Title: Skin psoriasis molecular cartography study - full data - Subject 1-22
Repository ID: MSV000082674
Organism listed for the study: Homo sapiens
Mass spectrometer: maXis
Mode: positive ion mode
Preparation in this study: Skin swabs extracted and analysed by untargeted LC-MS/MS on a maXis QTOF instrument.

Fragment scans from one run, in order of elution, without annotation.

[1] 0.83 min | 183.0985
ABUNDANT (above 25% of base peak) | 183.098
LESS ABUNDANT (5-25%) | 125.056 136.075 165.052 166.053
LOW ABUNDANCE (below 5%) | 91.040 91.060 101.063 105.035 107.084 118.069 121.064 123.045 123.079 137.075 137.095 138.095 146.994 147.026 147.046 148.055 156.036 159.960 164.030 165.009 165.092 167.109 178.999

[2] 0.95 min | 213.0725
ABUNDANT (above 25% of base peak) | 195.123 213.076
LESS ABUNDANT (5-25%) | 94.069 99.053 105.036 106.038 107.051 109.098 123.081 149.061 149.093 150.064 151.086 153.066 168.109 177.085 177.153 179.089 184.058 195.073 195.098 196.121 196.143 197.115
LOW ABUNDANCE (below 5%) | 168.153 196.077

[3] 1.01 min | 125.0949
ABUNDANT (above 25% of base peak) | 125.094
LESS ABUNDANT (5-25%) | 83.051 83.086 97.065 107.088
LOW ABUNDANCE (below 5%) | 106.072

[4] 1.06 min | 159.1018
ABUNDANT (above 25% of base peak) | 95.083 141.089 142.098 159.099
LESS ABUNDANT (5-25%) | 81.068 90.945 97.063 98.091 114.094 124.087 125.059 130.971 131.971 136.012 138.061 141.056 143.040 143.068 149.983

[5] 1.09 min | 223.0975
ABUNDANT (above 25% of base peak) | 120.080 166.085 177.102 223.094
LESS ABUNDANT (5-25%) | 102.064 107.085 117.088 135.042 145.067 159.967 163.040 163.055 167.122 171.077 176.100 178.086 179.119 181.066 187.079 188.095 189.120 194.099 199.066 205.041 205.096 205.122 207.139 221.036

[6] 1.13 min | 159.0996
ABUNDANT (above 25% of base peak) | 97.063 141.091 159.096
LESS ABUNDANT (5-25%) | 83.053 88.932 95.085 98.068 99.082 101.060 114.093 115.071 131.030 131.973 141.054 141.156 141.954 142.098 143.119 147.969 148.976

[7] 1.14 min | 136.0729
ABUNDANT (above 25% of base peak) | 136.072
LESS ABUNDANT (5-25%) | 89.055 109.065 119.049 125.037
LOW ABUNDANCE (below 5%) | 111.080 119.000

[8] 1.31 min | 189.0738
ABUNDANT (above 25% of base peak) | 144.080 146.059 189.074
LESS ABUNDANT (5-25%) | 118.066 147.062 170.057 171.064 171.098 173.080
LOW ABUNDANCE (below 5%) | 86.099 107.086 111.079 115.053 125.104 129.051 135.080 143.074 143.996 145.084 153.082 154.091 160.060 160.100 170.098 172.064 173.112 173.144 176.178

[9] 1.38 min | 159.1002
ABUNDANT (above 25% of base peak) | 114.092 141.090
LESS ABUNDANT (5-25%) | 84.090 93.076 97.068 98.066 112.080 113.120 123.084 125.059 141.051 142.127 143.069 149.056
LOW ABUNDANCE (below 5%) | 148.977

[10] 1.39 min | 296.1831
ABUNDANT (above 25% of base peak) | 183.100
LESS ABUNDANT (5-25%) | 114.094 120.085 130.049 166.087 184.102 277.119 278.101
LOW ABUNDANCE (below 5%) | 101.051 107.050 115.038 139.109 150.042 161.107 163.090 173.080 177.098 183.141 186.089 191.090 193.014 197.070 220.123 224.129 236.136 261.217 279.138 279.169

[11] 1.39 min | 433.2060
ABUNDANT (above 25% of base peak) | 188.071 205.097
LESS ABUNDANT (5-25%) | 206.099 233.077 243.083 346.058 431.268
LOW ABUNDANCE (below 5%) | 146.062 159.088 171.116 189.070 206.042 210.045 213.071 223.099 227.084 235.095 261.107 261.138 267.116 275.072 275.162 284.079 286.112 298.140 321.201 334.014 416.171

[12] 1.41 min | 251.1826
ABUNDANT (above 25% of base peak) | 117.091 118.090 135.096 136.072 146.055 149.059 154.084 155.104 173.081 175.126 183.098 185.081 193.095 204.000 209.073 215.138 216.940 217.113 217.178 221.067 232.970
LESS ABUNDANT (5-25%) | 101.027 137.079 187.112 215.040 233.081 234.109 249.160

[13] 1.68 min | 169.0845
ABUNDANT (above 25% of base peak) | 109.067 133.065 141.053 151.075 169.083
LESS ABUNDANT (5-25%) | 94.068 109.050 123.080 125.055 127.033 131.975 153.088

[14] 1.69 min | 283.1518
ABUNDANT (above 25% of base peak) | 283.152
LESS ABUNDANT (5-25%) | 89.063 95.087 121.099 136.978 147.110 163.071 169.087 178.077 186.113 191.069 195.057 199.173 203.100 208.097 218.093 223.098 237.129 247.124 247.162 248.254 249.216 259.081 260.999 264.042 264.097 265.056 265.138

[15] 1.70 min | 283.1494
ABUNDANT (above 25% of base peak) | 283.152
LESS ABUNDANT (5-25%) | 106.051 115.071 129.054 132.103 147.063 160.989 165.061 165.091 176.097 197.080 201.163 205.056 209.138 219.139 221.108 223.071 223.095 231.097 231.138 245.050 247.048 247.093 262.161 265.068 265.145 267.125 281.141

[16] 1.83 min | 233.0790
ABUNDANT (above 25% of base peak) | 217.105 233.079
LESS ABUNDANT (5-25%) | 95.088 97.030 98.042 101.061 110.072 111.045 125.096 135.077 137.092 143.084 145.103 153.133 163.050 173.080 177.094 179.113 214.133 215.101 217.143 218.112
LOW ABUNDANCE (below 5%) | 171.067 171.099 174.092 183.910 197.114 199.086

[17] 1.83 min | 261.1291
ABUNDANT (above 25% of base peak) | 261.130
LESS ABUNDANT (5-25%) | 99.046 207.134 217.075 225.146 227.130 227.169 243.163 245.098
LOW ABUNDANCE (below 5%) | 109.101 117.996 119.085 127.107 132.083 133.174 151.073 151.110 198.118 209.148 216.112 217.122 218.995 227.086 228.125 233.092 242.163 244.134 247.047

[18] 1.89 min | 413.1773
ABUNDANT (above 25% of base peak) | 213.072 223.093
LESS ABUNDANT (5-25%) | 224.096 225.071 225.111
LOW ABUNDANCE (below 5%) | 129.035 136.074 144.063 155.063 161.069 166.999 173.075 173.156 182.067 196.098 211.070 212.099 214.072 215.082 225.158 233.078 251.088 282.135 289.087 316.112 336.186 359.100 411.235

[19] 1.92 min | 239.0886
ABUNDANT (above 25% of base peak) | 163.076 239.087
LESS ABUNDANT (5-25%) | 105.033 105.070 117.087 137.052 141.091 147.078 157.068 163.102 166.093 167.108 178.124 179.072 192.079 200.053 201.058 203.024 203.185 219.021 220.105 221.110 221.214 222.025 222.119 223.102 223.147 227.020

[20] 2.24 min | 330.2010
ABUNDANT (above 25% of base peak) | 149.059 200.103 330.202
LESS ABUNDANT (5-25%) | 137.064 191.076 201.105 210.113 291.071
LOW ABUNDANCE (below 5%) | 85.037 105.034 107.085 154.119 167.078 167.103 173.056 173.137 176.103 182.093 183.101 185.087 188.068 190.066 215.136 230.157 233.113 275.145 312.189 313.172

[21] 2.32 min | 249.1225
ABUNDANT (above 25% of base peak) | 130.065 157.075 158.059 186.055 203.081 232.096 249.120
LESS ABUNDANT (5-25%) | 109.100 123.068 153.094 155.106 156.110 159.062 169.086 170.124 173.080 174.092 175.088 176.028 186.094 197.079 204.064 204.088 215.124 217.100 221.092 229.160 233.101

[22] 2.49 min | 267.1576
ABUNDANT (above 25% of base peak) | 267.155
LESS ABUNDANT (5-25%) | 121.107 137.058 138.064 150.095 159.079 161.132 163.077 167.071 167.111 168.072 173.094 183.098 191.107 191.135 193.080 207.062 231.133 248.164 249.114 249.150 250.145 251.133 251.185 251.209
LOW ABUNDANCE (below 5%) | 99.044 144.088 193.116

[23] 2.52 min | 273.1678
ABUNDANT (above 25% of base peak) | 273.169
LESS ABUNDANT (5-25%) | 107.073 113.035 129.093 139.076 142.049 156.076 160.065 165.087 167.063 179.106 181.090 183.102 189.166 209.120 210.122 221.119 225.093 226.176 227.105 231.110 235.187 236.133 237.112 239.122 255.121 258.081 263.065

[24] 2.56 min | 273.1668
ABUNDANT (above 25% of base peak) | 273.168
LESS ABUNDANT (5-25%) | 99.042 107.048 110.070 113.059 123.043 142.048 151.113 153.089 155.108 162.100 171.087 173.115 177.019 195.103 201.092 209.152 223.138 226.121 227.039 230.040 237.115 239.125 239.157 255.121 255.153 257.138 259.199

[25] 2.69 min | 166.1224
ABUNDANT (above 25% of base peak) | 166.124
LESS ABUNDANT (5-25%) | 107.050 120.080 121.101 131.077
LOW ABUNDANCE (below 5%) | 91.056 93.070 97.066 107.085 109.069 116.992 120.050 121.063 125.090 137.094 139.111 148.193 148.986 149.060 149.094 151.094 153.020 159.043 163.019

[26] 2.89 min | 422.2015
ABUNDANT (above 25% of base peak) | 167.069 290.159 422.200
LESS ABUNDANT (5-25%) | 109.063 145.049 151.037 157.121 163.074 173.072 193.090 249.112 250.111 251.126 291.168 387.187 403.240 405.204
LOW ABUNDANCE (below 5%) | 132.114 173.125 179.067 201.111 207.098 233.079 263.134 317.123 326.175 377.264 403.214

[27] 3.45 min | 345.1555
ABUNDANT (above 25% of base peak) | 127.075 137.059 155.070 163.074 173.079 181.048 273.167 309.205 329.197 343.170 343.215
LESS ABUNDANT (5-25%) | 111.044 129.057 181.079 182.051 193.123 209.151 213.116 217.110 274.171 291.194 293.176 293.209 295.134 309.166 311.185 311.225 343.100

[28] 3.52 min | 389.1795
ABUNDANT (above 25% of base peak) | 155.070 167.069 389.184
LESS ABUNDANT (5-25%) | 109.064 111.042 137.095 151.074 155.103 155.119 160.132 175.074 179.073 190.057 192.074 193.085 201.120 202.086 209.117 217.113 227.124 249.149 295.149 335.188 345.145 351.254 371.128 387.175 387.229

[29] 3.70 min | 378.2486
ABUNDANT (above 25% of base peak) | 95.084 185.132 207.144 213.117 227.127 245.137 247.167 277.103 343.215 344.212 345.159 359.177 359.225 362.236
LESS ABUNDANT (5-25%) | 123.046 155.102 169.084 183.099 207.072 219.135 259.154 283.082 283.161 314.163 323.180 360.254 361.209 376.268

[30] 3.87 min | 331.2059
ABUNDANT (above 25% of base peak) | 149.059 209.116 295.189 297.204 313.197 331.209
LESS ABUNDANT (5-25%) | 105.031 109.066 125.096 127.111 143.070 150.063 155.106 167.072 169.082 175.110 191.103 193.157 210.118 275.200 277.179 279.194 296.192 297.172 313.166 314.146 314.205 329.193

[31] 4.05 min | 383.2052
ABUNDANT (above 25% of base peak) | 95.048 99.044 125.058 133.102 165.092 233.153 267.164 323.092 346.239 349.205 351.221 363.244 364.247 367.217 367.270 381.223 383.204
LESS ABUNDANT (5-25%) | 121.102 147.077 149.096 175.132 175.146 183.099 191.103 193.121 201.129 223.138 333.209

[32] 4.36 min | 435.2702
ABUNDANT (above 25% of base peak) | 435.271
LESS ABUNDANT (5-25%) | 155.069 401.216 417.257 433.214 433.257
LOW ABUNDANCE (below 5%) | 93.069 99.042 107.087 153.054 156.078 167.071 181.050 189.111 191.103 209.082 209.114 223.094 227.146 231.123 261.108 319.152 335.175 375.211 377.227 398.230 402.218 418.259

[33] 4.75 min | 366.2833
ABUNDANT (above 25% of base peak) | 157.120 349.257
LESS ABUNDANT (5-25%) | 99.080 115.074 117.090 159.141 165.088 175.132 210.109 215.164 329.167 348.253 349.198 350.266 351.219 364.216
LOW ABUNDANCE (below 5%) | 125.060 138.106 177.090 183.097 187.145 203.081 233.174 256.181 263.130 305.177 346.180 347.269

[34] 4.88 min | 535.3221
ABUNDANT (above 25% of base peak) | 419.241 533.309 535.325
LESS ABUNDANT (5-25%) | 184.073 227.126 245.139 335.178 359.210 393.224 420.251 477.286 515.290 517.305 517.343 518.325 519.329 520.333 532.283
LOW ABUNDANCE (below 5%) | 191.102 209.119 335.225 369.221 377.192 417.222 433.259 461.247 497.285 501.298

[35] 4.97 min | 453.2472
ABUNDANT (above 25% of base peak) | 451.269 451.302 453.247
LESS ABUNDANT (5-25%) | 127.074 183.101 223.136 419.269 434.252 451.219
LOW ABUNDANCE (below 5%) | 93.071 99.045 111.044 137.098 153.088 161.095 171.119 201.128 201.162 205.122 209.116 225.154 227.125 245.134 433.291 435.244 435.276 437.263 450.283

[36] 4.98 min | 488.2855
ABUNDANT (above 25% of base peak) | 163.112 227.129 245.138 453.247 454.248
LESS ABUNDANT (5-25%) | 97.067 121.103 123.080 151.111 181.121 189.108 195.135 207.136 209.119 246.135 283.154 301.161 428.304 433.296 453.332 455.260 467.316 468.317 469.254 470.317 471.255 472.279 486.319

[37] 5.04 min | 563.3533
ABUNDANT (above 25% of base peak) | 561.339 563.356
LESS ABUNDANT (5-25%) | 227.130 245.137 316.283 359.207 415.241 447.277 529.300 545.357 547.314
LOW ABUNDANCE (below 5%) | 111.082 189.129 267.159 277.140 298.278 347.223 371.147 387.207 403.242 421.257 465.278 505.309 511.285 525.338 527.375 530.310 545.317

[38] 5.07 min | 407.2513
ABUNDANT (above 25% of base peak) | 407.254
LESS ABUNDANT (5-25%) | 121.039 141.127 189.118 235.131 355.226 389.244 390.247 405.233 405.272
LOW ABUNDANCE (below 5%) | 93.068 105.067 125.099 137.096 139.053 145.099 155.145 157.122 161.094 173.119 215.188 265.142 313.174 334.244 371.248 387.234 388.243 391.244

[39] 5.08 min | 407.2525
ABUNDANT (above 25% of base peak) | 121.039 407.254
LESS ABUNDANT (5-25%) | 101.059 389.243 390.245 405.227 405.251
LOW ABUNDANCE (below 5%) | 99.082 111.044 121.100 123.042 129.055 138.060 139.052 141.125 203.180 223.204 237.145 263.156 299.207 309.218 312.119 317.187 338.277 371.234 373.232 391.249 405.193

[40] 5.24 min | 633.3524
ABUNDANT (above 25% of base peak) | 189.111 227.128 397.225 399.242 415.232 427.236 445.242 563.377 569.332 615.336 631.342 633.360
LESS ABUNDANT (5-25%) | 131.068 171.101 228.130 245.137 369.225 398.228 416.233 446.247 570.340 595.349 597.327 599.338 616.339 617.352 630.442 631.388

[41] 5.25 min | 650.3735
ABUNDANT (above 25% of base peak) | 189.111 227.128 337.103 397.219 415.233 445.245 569.335 615.332 633.351 647.372 648.381 650.374
LESS ABUNDANT (5-25%) | 163.107 229.141 245.142 283.157 335.180 369.223 387.242 399.232 401.229 416.237 427.235 446.238 595.340 597.328 613.357 631.371

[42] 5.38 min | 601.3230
ABUNDANT (above 25% of base peak) | 598.326 599.331
LESS ABUNDANT (5-25%) | 189.109 227.127 397.222 410.222 411.223 413.218 583.310 584.315
LOW ABUNDANCE (below 5%) | 125.094 139.077 149.132 153.088 169.082 179.108 213.112 395.209 399.236 409.220 414.221 415.224 438.222 439.219 565.304 565.411 584.367 585.339

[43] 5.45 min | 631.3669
ABUNDANT (above 25% of base peak) | 125.094 227.125 369.228 387.241 425.249 595.348 596.345 613.367 614.363 631.372
LESS ABUNDANT (5-25%) | 191.108 228.132 245.137 283.156 301.161 370.234 411.246 426.257 429.253 443.263 453.249 471.264 597.362 611.356 628.335 628.420 629.350 629.397

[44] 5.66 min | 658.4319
ABUNDANT (above 25% of base peak) | 227.125 308.294 337.107 344.315
LESS ABUNDANT (5-25%) | 149.064 228.131 278.283 307.268 309.294 326.305 345.243 345.317 397.220 415.233 451.233 469.243 470.242 639.341 640.349 641.357 643.369
LOW ABUNDANCE (below 5%) | 189.110 306.280 338.111 346.327 347.219 416.233 655.415

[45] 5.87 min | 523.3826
ABUNDANT (above 25% of base peak) | 99.080 157.122 184.070 521.327
LESS ABUNDANT (5-25%) | 111.082 115.079 117.091 133.103 141.092 143.102 149.056 158.125 159.114 159.138 169.120 175.135 215.161 227.127 233.174 267.165 295.187 453.336 471.345 489.353 505.352 507.372 508.359 520.331

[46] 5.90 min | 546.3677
ABUNDANT (above 25% of base peak) | 546.369
LESS ABUNDANT (5-25%) | 217.146 227.125 371.232 503.321 543.329 544.339 544.369
LOW ABUNDANCE (below 5%) | 107.089 143.106 165.093 193.158 245.144 261.147 337.097 345.201 353.235 359.218 377.234 429.254 467.314 487.299 489.321 509.307 509.363 511.344 513.331 529.341

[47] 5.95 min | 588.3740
ABUNDANT (above 25% of base peak) | 125.095 143.105 189.113 227.128 245.137 397.219 399.235 401.227 402.246 415.234 551.315 569.334 570.340 586.383 588.370
LESS ABUNDANT (5-25%) | 135.080 153.090 171.102 227.156 228.132 243.153 291.194 333.200 553.333 567.347 570.395 571.347 585.368

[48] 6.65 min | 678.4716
ABUNDANT (above 25% of base peak) | 678.476
LESS ABUNDANT (5-25%) | 121.061 133.085 177.110 227.129 247.205 291.231 365.134 379.151 380.156 381.226 385.185 399.241 400.237 415.233 427.267 453.333 569.333 587.349 615.369 616.379 641.437 661.406 661.449 662.451 675.410 676.405 676.461

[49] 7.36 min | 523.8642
ABUNDANT (above 25% of base peak) | 89.060 133.086 509.405 515.347 521.347 523.864
LESS ABUNDANT (5-25%) | 113.058 113.131 117.088 143.107 177.110 195.134 211.131 221.141 223.131 227.129 245.140 327.204 377.217 417.240 505.362 507.363 510.407 512.876 513.372 515.847 521.381 522.342

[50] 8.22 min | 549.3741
ABUNDANT (above 25% of base peak) | 549.375
LESS ABUNDANT (5-25%) | 547.368
LOW ABUNDANCE (below 5%) | 89.062 99.080 129.090 151.097 165.074 177.108 183.213 189.112 196.110 203.140 211.096 219.135 297.280 298.355 305.154 337.111 341.305 377.214 493.456 501.388 511.361 511.439 533.418 546.349 546.389 547.258

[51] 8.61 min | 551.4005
ABUNDANT (above 25% of base peak) | 115.111 117.091 173.153 214.153 543.384 549.377
LESS ABUNDANT (5-25%) | 89.061 116.115 131.071 133.085 177.109 185.130 215.131 231.195 233.180 243.178 267.117 301.219 303.179 330.239 342.305 429.278 540.902 541.403 542.384 543.878
